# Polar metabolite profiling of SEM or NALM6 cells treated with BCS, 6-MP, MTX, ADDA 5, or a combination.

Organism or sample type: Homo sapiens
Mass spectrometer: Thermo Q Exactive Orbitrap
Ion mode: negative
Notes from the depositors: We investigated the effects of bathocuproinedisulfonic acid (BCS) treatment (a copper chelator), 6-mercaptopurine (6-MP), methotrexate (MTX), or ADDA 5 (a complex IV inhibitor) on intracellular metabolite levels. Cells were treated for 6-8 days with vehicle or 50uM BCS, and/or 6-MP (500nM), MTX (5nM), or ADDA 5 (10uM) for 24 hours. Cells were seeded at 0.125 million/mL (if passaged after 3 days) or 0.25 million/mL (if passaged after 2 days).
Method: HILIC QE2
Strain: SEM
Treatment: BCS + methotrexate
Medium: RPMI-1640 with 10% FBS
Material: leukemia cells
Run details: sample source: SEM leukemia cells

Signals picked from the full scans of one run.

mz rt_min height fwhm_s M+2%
274.003 1.98 1.5e6 7 4
258.008 1.98 1.0e6 6 -
245.972 1.98 3.0e5 6 -
379.201 1.99 2.9e5 4 -
226.030 1.99 2.9e5 7 -
269.139 1.99 2.7e5 6 -
363.979 1.99 2.5e5 7 -
226.009 1.99 2.1e5 9 -
341.061 1.99 2.1e5 7 -
391.024 1.99 2.0e5 7 -
169.993 2.01 2.2e6 15 -
155.994 2.01 1.9e6 7 -
265.029 2.01 1.8e6 7 -
276.988 2.01 1.8e6 7 -
275.979 2.01 1.7e6 7 -
374.246 2.01 1.4e6 7 -
171.140 2.01 1.3e6 7 -
770.058 2.01 1.3e6 4 -
124.000 2.01 1.1e6 6 -
820.574 2.01 1.1e6 7 14
210.042 2.01 9.8e5 6 -
885.554 2.01 8.9e5 6 -
456.974 2.01 8.1e5 9 41
766.545 2.01 6.7e5 6 -
199.171 2.01 6.5e5 6 -
349.978 2.01 5.9e5 8 -
792.542 2.01 5.6e5 6 -
846.591 2.01 5.4e5 7 -
185.970 2.01 5.2e5 9 -
212.003 2.01 5.1e5 7 -
763.565 2.01 4.9e5 7 -
305.019 2.01 4.5e5 7 -
420.033 2.01 4.4e5 7 -
868.576 2.01 4.4e5 6 -
393.023 2.01 4.4e5 7 -
350.012 2.01 4.4e5 7 -
213.982 2.01 4.2e5 40 -
378.811 2.01 4.0e5 7 -
154.016 2.01 4.0e5 31 -
365.990 2.01 4.0e5 7 -
870.589 2.01 3.9e5 6 -
228.023 2.01 3.9e5 7 -
818.559 2.01 3.9e5 6 -
122.992 2.01 3.7e5 7 -
288.045 2.01 3.6e5 6 -
848.605 2.01 3.5e5 6 -
842.560 2.01 3.3e5 7 -
750.549 2.01 3.2e5 7 -
764.528 2.01 3.1e5 6 -
334.002 2.01 3.1e5 7 -
75.009 2.01 3.1e5 29 -
503.974 2.01 3.0e5 6 -
209.156 2.01 3.0e5 6 -
722.516 2.01 2.9e5 7 -
154.004 2.01 2.9e5 6 -
185.156 2.01 2.8e5 7 -
394.007 2.01 2.8e5 14 -
168.985 2.01 2.8e5 9 -
639.901 2.01 2.8e5 9 -
455.972 2.01 2.6e5 7 -
249.150 2.01 2.5e5 4 -
332.975 2.01 2.5e5 10 -
213.150 2.01 2.3e5 4 -
205.161 2.01 2.3e5 7 -
166.056 2.01 2.2e5 7 -
528.273 2.01 2.2e5 4 -
226.028 2.01 2.1e5 6 -
236.106 2.01 2.1e5 4 -
794.554 2.01 2.0e5 6 -
212.076 2.04 1.5e6 29 -
123.016 2.04 1.0e6 6 -
124.024 2.04 7.7e5 6 -
140.019 2.04 6.4e5 6 -
121.031 2.04 3.6e5 31 -
168.014 2.04 3.4e5 31 -
96.970 2.04 3.1e5 6 -
110.992 2.04 2.8e5 10 -
219.176 2.04 2.7e5 15 -
91.022 2.04 2.7e5 29 -
551.955 2.04 2.6e5 9 -
300.045 2.04 2.5e5 6 -
498.289 2.04 2.2e5 7 -
233.155 2.04 2.2e5 9 -
166.016 2.04 2.2e5 27 -
200.998 2.04 2.1e5 27 -
352.981 2.04 2.0e5 11 -
333.092 2.08 1.7e6 4 6
165.042 2.08 3.2e5 21 -
76.970 2.11 2.2e5 24 -
242.013 2.16 2.9e6 3 -
332.006 2.16 1.4e6 3 -
242.052 2.16 1.3e6 3 7
254.052 2.16 1.2e6 10 -
272.050 2.16 1.2e6 3 2
349.009 2.16 1.0e6 3 -
289.102 2.16 1.0e6 3 -
332.071 2.16 9.0e5 3 -
284.050 2.16 8.9e5 9 -
364.986 2.16 7.8e5 3 -
277.083 2.16 6.8e5 4 -
376.062 2.16 6.2e5 3 -
276.988 2.16 6.1e5 3 -
212.013 2.16 6.1e5 13 -
275.979 2.16 5.3e5 3 -
265.029 2.16 5.2e5 3 -
249.088 2.16 4.4e5 3 -
454.969 2.16 4.1e5 3 -
260.993 2.16 3.8e5 3 -
316.040 2.16 3.8e5 3 -
288.045 2.16 3.4e5 3 -
693.112 2.16 2.9e5 9 9
334.032 2.16 2.9e5 9 -
448.307 2.16 2.4e5 3 -
153.014 2.16 2.4e5 9 -
227.202 2.16 2.2e5 3 -
229.959 2.16 2.2e5 3 -
448.082 2.16 2.0e5 3 -
211.098 2.16 2.0e5 13 -
272.062 2.23 2.7e6 10 4
143.109 2.23 2.3e6 10 -
268.073 2.23 2.0e6 9 -
94.981 2.23 1.8e6 27 -
257.982 2.23 8.6e5 8 -
163.064 2.23 8.3e5 18 -
151.011 2.23 8.0e5 13 -
129.094 2.23 7.8e5 10 -
197.997 2.23 7.1e5 9 -
378.023 2.23 7.0e5 10 -
457.054 2.23 6.8e5 9 -
766.545 2.23 5.8e5 18 -
770.058 2.23 5.3e5 7 -
254.023 2.23 5.0e5 7 -
111.021 2.23 4.0e5 18 -
165.032 2.23 3.8e5 10 -
110.026 2.23 3.6e5 32 -
152.019 2.23 3.5e5 10 -
164.048 2.23 3.4e5 16 -
186.079 2.23 3.3e5 15 -
89.024 2.23 3.1e5 29 -
393.981 2.23 3.1e5 6 -
138.069 2.23 2.9e5 18 -
87.009 2.23 2.8e5 29 -
847.595 2.23 2.8e5 9 -
129.021 2.23 2.7e5 27 -
154.007 2.23 2.6e5 7 -
362.046 2.23 2.3e5 13 -
188.059 2.23 2.0e5 9 -
138.021 2.26 2.2e6 24 -
107.037 2.26 1.2e6 12 -
148.053 2.26 1.1e6 18 -
136.053 2.26 9.1e5 15 -
145.053 2.26 8.9e5 18 -
134.037 2.26 8.6e5 18 -
81.046 2.26 8.4e5 29 -
121.053 2.26 7.8e5 18 -
122.037 2.26 7.7e5 18 -
131.038 2.26 6.7e5 24 -
133.053 2.26 6.7e5 18 -
118.043 2.26 6.2e5 19 -
110.037 2.26 5.4e5 22 -
82.041 2.26 5.3e5 22 -
159.069 2.26 4.7e5 21 -
147.069 2.26 4.7e5 18 -
107.026 2.26 3.9e5 21 -
113.037 2.26 2.7e5 18 -
117.021 2.26 2.4e5 27 -
202.074 2.26 2.4e5 13 -
166.063 2.26 2.3e5 13 -
172.064 2.26 2.1e5 21 -
109.042 2.28 2.8e6 21 -
91.030 2.28 1.3e6 22 -
130.042 2.28 9.5e5 21 -
120.058 2.28 8.8e5 22 -
92.025 2.28 7.6e5 32 -
323.035 2.28 5.5e5 8 -
116.027 2.28 4.6e5 24 -
135.031 2.28 3.5e5 29 -
279.045 2.28 3.4e5 8 -
359.172 2.28 2.7e5 6 -
295.898 2.28 2.6e5 9 -
312.055 2.28 2.5e5 9 -
108.058 2.28 2.1e5 19 -
228.161 2.30 9.9e5 7 -
86.025 2.31 3.6e5 32 -
193.009 2.33 1.7e6 7 -
222.982 2.33 1.1e6 4 -
150.003 2.33 7.2e5 16 -
646.988 2.33 5.5e5 3 17
171.104 2.33 4.3e5 15 -
547.078 2.33 3.9e5 4 -
199.983 2.33 3.0e5 31 -
161.991 2.33 2.5e5 6 -
570.041 2.33 2.5e5 3 -
255.114 2.33 2.4e5 3 -
446.971 2.33 2.3e5 3 -
122.008 2.33 2.3e5 7 -
359.066 2.33 2.2e5 4 -
163.053 2.35 8.5e5 10 -
175.026 2.35 8.1e5 7 -
124.053 2.35 7.9e5 18 -
